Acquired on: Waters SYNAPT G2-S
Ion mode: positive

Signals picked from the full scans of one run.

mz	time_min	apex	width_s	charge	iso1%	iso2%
156.043	7.94	3.3e2	49	-	-	-
207.098	7.94	2.9e2	28	-	-	-
323.221	7.94	2.8e2	23	-	-	-
250.185	7.94	2.7e2	32	-	-	-
143.982	7.94	2.5e2	48	-	-	-
261.184	7.94	1.9e2	25	-	-	-
466.297	8.02	1.5e3	33	-	-	-
488.280	8.02	1.4e3	36	1	31	-
140.993	8.02	5.4e2	28	-	-	-
165.991	8.02	4.6e2	56	-	-	-
351.214	8.08	1.6e3	20	-	-	-
510.263	8.08	1.3e3	36	-	-	-
414.300	8.08	1.2e3	23	-	-	-
630.210	8.08	6.9e2	20	-	-	-
325.199	8.08	5.8e2	36	-	-	-
109.076	8.08	2.2e2	25	-	-	-
305.159	8.08	2.1e2	49	-	-	-
436.344	8.14	1.1e3	32	-	-	-
133.064	8.14	9.6e2	114	-	-	-
283.226	8.14	1.8e2	40	-	-	-
249.183	8.22	1.3e3	32	-	-	-
141.984	8.22	1.2e3	89	-	-	-
261.146	8.22	4.2e2	65	-	-	-
251.126	8.22	1.9e2	23	-	-	-
301.141	8.27	1.5e3	20	-	-	-
321.204	8.27	1.3e3	16	-	-	-
124.965	8.27	8.4e2	93	-	-	-
291.193	8.27	7.0e2	16	-	-	-
329.210	8.27	4.4e2	41	-	-	-
489.281	8.27	3.1e2	48	-	-	-
247.165	8.27	2.7e2	32	-	-	-
243.120	8.27	2.5e2	52	-	-	-
300.885	8.35	4.9e2	68	-	-	-
311.256	8.35	3.0e2	35	-	-	-
253.143	8.35	2.7e2	16	-	-	-
287.199	8.41	2.9e3	28	-	-	-
573.340	8.41	1.4e3	24	-	-	-
263.198	8.49	1.0e3	33	-	-	-
100.511	8.49	4.6e2	37	-	-	-
339.157	8.49	3.3e2	53	-	-	-
559.820	8.55	2.1e3	37	-	-	-
430.913	8.55	3.8e2	25	-	-	-
429.241	8.55	2.8e2	20	-	-	-
313.235	8.61	2.0e3	15	-	-	-
395.241	8.61	1.9e3	20	-	-	-
279.193	8.69	3.3e3	24	-	-	-
579.353	8.69	2.4e3	17	-	-	-
610.360	8.69	1.2e3	28	-	-	-
317.210	8.69	9.9e2	25	-	-	-
588.352	8.69	6.6e2	17	-	-	-
478.280	8.74	3.5e3	17	-	-	-
522.306	8.74	3.2e3	13	-	-	-
639.379	8.74	2.7e3	17	-	-	-
149.024	8.74	1.4e3	17	-	-	-
277.215	8.74	1.3e3	25	-	-	-
563.359	8.74	1.0e3	20	-	-	-
526.839	8.82	3.3e3	20	-	-	-
603.345	8.82	1.5e3	37	-	-	-
550.433	8.82	1.2e3	33	1	50	-
519.327	8.82	7.6e2	24	-	-	-
383.186	8.82	4.5e2	24	-	-	-
311.127	8.82	3.9e2	61	-	-	-
482.813	8.88	4.2e3	12	-	-	-
504.826	8.88	3.4e3	15	-	-	-
460.800	8.88	3.4e3	20	-	-	-
345.238	8.88	2.3e3	15	-	-	-
475.306	8.88	1.6e3	17	-	-	-
349.235	8.88	1.0e3	17	-	-	-
497.318	8.88	9.9e2	20	-	-	-
295.188	8.88	9.0e2	12	-	-	-
636.405	8.88	6.4e2	33	-	-	-
177.113	8.88	4.8e2	88	-	-	-
133.087	8.88	4.3e2	40	-	-	-
104.071	8.88	3.4e2	113	-	-	-
590.426	8.96	2.9e3	12	-	-	-
548.353	8.96	1.6e3	24	-	-	-
766.531	8.96	1.6e3	20	-	-	-
570.366	8.96	1.5e3	15	-	-	-
321.240	8.96	1.2e3	28	-	-	-
343.224	8.96	8.5e2	20	-	-	-
309.216	8.96	6.5e2	28	-	-	-
409.268	8.96	5.8e2	15	-	-	-
537.164	8.96	4.0e2	33	-	-	-
368.425	9.02	3.3e3	12	-	-	-
504.327	9.02	2.9e3	17	-	-	-
482.313	9.02	2.8e3	17	-	-	-
663.464	9.02	2.1e3	12	-	-	-
707.489	9.02	1.9e3	17	-	-	-
619.436	9.02	1.4e3	15	1	51	-
301.077	9.02	1.2e3	37	-	-	-
322.867	9.02	3.4e2	80	-	-	-
460.301	9.08	3.5e3	20	-	-	-
438.288	9.08	3.0e3	15	2	41	-
575.412	9.08	2.2e3	20	-	-	-
363.251	9.08	1.6e3	20	-	-	-
399.213	9.08	5.8e2	28	-	-	-
353.241	9.08	5.2e2	33	-	-	-
429.240	9.08	4.3e2	40	-	-	-
156.043	9.08	4.3e2	44	-	-	-
229.156	9.08	4.0e2	85	-	-	-
